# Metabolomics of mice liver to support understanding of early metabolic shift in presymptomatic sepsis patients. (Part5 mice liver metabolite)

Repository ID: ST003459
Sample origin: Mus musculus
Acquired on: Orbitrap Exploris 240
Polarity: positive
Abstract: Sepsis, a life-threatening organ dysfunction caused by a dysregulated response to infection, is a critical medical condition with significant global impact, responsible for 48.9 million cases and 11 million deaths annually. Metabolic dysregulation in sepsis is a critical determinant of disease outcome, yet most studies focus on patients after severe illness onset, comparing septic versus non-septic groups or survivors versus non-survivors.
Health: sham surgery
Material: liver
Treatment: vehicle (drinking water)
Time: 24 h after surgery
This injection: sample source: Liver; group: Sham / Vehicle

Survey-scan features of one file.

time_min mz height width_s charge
0.19 173.029 2.5e5 22 -
0.24 431.819 4.0e5 38 -
0.26 150.969 1.1e6 14 1
0.26 79.956 5.0e5 17 -
0.26 191.972 4.1e5 44 -
0.26 264.873 3.9e5 47 1
0.26 104.963 3.4e5 14 -
0.26 263.889 3.1e5 47 1
0.26 96.982 2.4e5 15 -
0.26 81.954 2.3e5 20 -
0.26 88.968 2.0e5 9 -
0.32 159.013 7.1e5 33 -
0.32 400.800 1.9e5 44 -
0.64 118.086 8.1e5 10 -
0.66 89.964 6.1e5 29 -
0.67 118.086 8.0e5 27 -
0.70 462.825 2.6e5 48 -
0.71 117.959 1.6e6 5 -
0.81 176.972 1.8e5 52 -
0.86 89.964 6.8e5 13 -
0.86 135.969 3.8e5 52 -
0.89 117.959 1.6e6 18 -
0.89 73.969 3.3e5 43 -
0.91 305.148 6.3e5 3 1
0.91 265.145 5.2e5 3 -
0.91 303.148 4.9e5 3 1
0.91 293.119 4.5e5 3 -
0.91 204.220 2.9e5 3 1
0.91 112.112 2.6e5 6 -
0.91 267.143 2.2e5 3 -
0.91 295.118 2.0e5 3 -
0.95 72.081 8.7e5 2 1
0.95 208.087 2.9e5 3 -
0.95 248.090 2.5e5 4 1
0.95 75.092 2.3e5 3 -
1.00 102.970 2.2e5 4 -
1.01 84.960 1.6e6 3 -
1.01 119.019 1.3e6 3 1
1.01 72.081 7.4e5 4 -
1.01 101.008 6.1e5 3 1
1.01 105.003 5.4e5 3 1
1.01 132.998 4.7e5 3 1
1.01 130.965 3.3e5 3 -
1.01 218.984 3.3e5 3 -
1.01 216.951 3.1e5 3 -
1.01 148.976 2.9e5 5 -
1.01 232.923 2.3e5 4 1
1.01 248.900 2.1e5 4 -
1.01 234.961 1.9e5 3 -
1.01 120.020 1.8e5 3 -
1.04 89.964 6.0e5 10 -
1.05 115.087 8.4e5 2 -
1.05 70.065 4.5e5 2 -
1.06 155.079 4.1e5 2 -
1.07 207.051 1.8e6 3 -
1.07 130.086 1.7e6 4 1
1.07 298.187 1.2e6 3 1
1.07 258.899 1.1e6 2 -
1.07 169.095 8.5e5 3 -
1.07 84.081 3.3e5 4 -
1.07 90.977 2.3e5 2 -
1.08 174.896 1.4e6 3 -
1.08 190.912 1.3e6 2 -
1.08 124.923 1.2e6 3 -
1.08 185.069 1.0e6 3 -
1.08 180.904 8.5e5 3 -
1.08 298.993 5.6e5 3 -
1.08 276.871 5.2e5 2 -
1.08 158.922 4.1e5 3 -
1.08 84.911 4.0e5 3 -
1.08 352.816 3.4e5 3 -
1.08 156.042 3.4e5 3 -
1.08 268.855 2.9e5 3 -
1.08 283.019 2.4e5 3 -
1.08 336.949 2.3e5 3 -
1.08 320.975 2.0e5 3 -
1.08 120.966 1.9e5 3 -
1.08 142.948 1.8e5 3 -
1.09 112.896 1.4e6 2 -
1.11 243.109 7.2e5 2 -
1.11 243.026 4.3e5 4 1
1.11 261.037 2.6e5 5 -
1.11 303.214 2.1e5 2 -
1.11 234.145 2.1e5 5 -
1.12 213.098 1.0e6 2 -
1.12 170.092 9.5e5 3 -
1.12 88.039 9.0e5 2 -
1.12 161.128 7.4e5 3 -
1.12 173.021 4.7e5 3 -
1.12 98.984 3.7e5 3 -
1.12 191.139 3.3e5 3 -
1.12 194.033 2.5e5 3 -
1.12 171.017 1.9e5 2 -
1.13 189.160 1.8e6 3 1
1.13 134.045 1.4e6 3 -
1.13 86.096 5.3e5 2 -
1.13 373.068 5.1e5 2 -
1.13 157.074 4.8e5 3 -
1.13 95.060 4.5e5 3 -
1.13 116.034 3.3e5 3 -
1.13 74.024 2.6e5 3 -
1.13 83.060 2.5e5 3 -
1.13 163.978 2.4e5 3 -
1.13 87.055 2.2e5 3 -
1.13 108.011 2.1e5 3 -
1.13 196.968 2.0e5 3 -
1.13 148.004 1.9e5 3 -
1.14 222.029 1.7e6 3 -
1.14 275.171 8.1e5 3 1
1.14 367.139 4.5e5 2 -
1.14 206.055 4.4e5 3 -
1.14 125.000 3.0e5 3 -
1.14 185.071 3.0e5 3 -
1.14 262.140 2.9e5 3 -
1.14 193.082 2.2e5 3 -
1.15 218.150 1.7e6 5 -
1.15 272.089 9.2e5 3 -
1.15 216.063 8.1e5 3 -
1.15 175.144 4.0e5 3 -
1.15 248.160 4.0e5 5 1
1.15 220.093 2.2e5 3 -
1.15 198.053 2.1e5 3 -
1.16 117.959 1.2e6 9 -
1.16 189.980 5.7e5 3 -
1.17 326.108 2.9e5 3 -
1.17 290.087 2.2e5 3 -
1.17 163.071 2.1e5 3 -
1.18 194.058 8.8e5 3 -
1.18 185.032 7.1e5 3 -
1.18 250.122 6.6e5 5 -
1.18 169.058 4.7e5 3 -
1.18 179.055 3.0e5 3 -
1.18 115.039 2.3e5 4 -
1.18 148.074 2.0e5 4 -
1.20 85.028 1.0e6 4 -
1.20 247.058 2.9e5 3 -
1.20 203.223 2.1e5 7 -
1.20 203.139 2.0e5 3 -
1.21 192.123 1.4e6 3 -
1.21 116.071 9.9e5 3 -
1.21 158.092 9.5e5 3 -
1.21 257.125 8.5e5 4 -
1.21 177.087 8.4e5 3 -
1.21 101.071 7.1e5 4 -
1.21 176.116 7.1e5 3 -
1.21 332.193 5.1e5 4 -
1.21 431.087 3.7e5 3 -
1.21 132.066 3.6e5 3 -
1.21 178.107 2.3e5 3 -
1.21 187.071 2.2e5 4 -
1.21 221.077 2.1e5 5 -
1.21 298.063 2.1e5 4 -
1.22 157.170 1.5e6 3 1
1.22 97.028 1.3e6 3 -
1.22 153.092 1.1e6 3 -
1.22 358.035 5.9e5 3 -
1.22 109.028 5.4e5 4 -
1.22 284.135 4.7e5 3 -
1.22 204.098 4.4e5 5 -
1.22 125.001 3.6e5 3 -
1.22 157.108 3.1e5 3 -
1.22 305.182 2.9e5 3 -
1.22 191.066 2.4e5 3 -
1.22 284.107 2.4e5 3 -
1.22 271.104 2.2e5 2 -
1.22 91.039 2.2e5 3 -
1.22 81.034 1.8e5 4 -
1.23 127.039 1.9e6 4 1
1.23 261.119 1.8e6 3 -
1.23 276.155 1.7e6 3 1
1.23 162.076 1.6e6 4 1
1.23 216.098 1.1e6 3 -
1.23 355.032 9.7e5 3 1
1.23 415.053 9.6e5 4 1
1.23 295.011 6.2e5 4 -
1.23 407.076 6.0e5 3 -
1.23 69.034 5.7e5 4 -
1.23 382.043 5.5e5 3 -
1.23 144.066 4.3e5 4 -
1.23 446.159 4.1e5 3 -
1.23 294.003 3.6e5 4 -
1.23 405.050 3.4e5 3 -
1.23 243.109 3.3e5 3 -
1.23 294.148 2.8e5 3 -
1.23 99.044 2.8e5 5 -
1.23 360.236 2.8e5 3 -
1.23 414.045 2.3e5 4 -
1.23 234.990 2.1e5 3 -
1.23 325.022 2.1e5 3 -
1.23 199.095 1.9e5 3 -
1.24 217.082 1.0e6 3 -
1.24 160.097 7.8e5 3 -
1.24 451.030 5.1e5 3 -
1.24 104.071 3.9e5 5 -
1.24 275.171 3.6e5 3 -
1.24 244.093 2.2e5 5 -
1.25 175.057 5.4e5 2 -
1.25 144.102 2.6e5 3 -
1.26 85.028 1.9e6 3 -
1.26 233.063 9.2e5 5 -
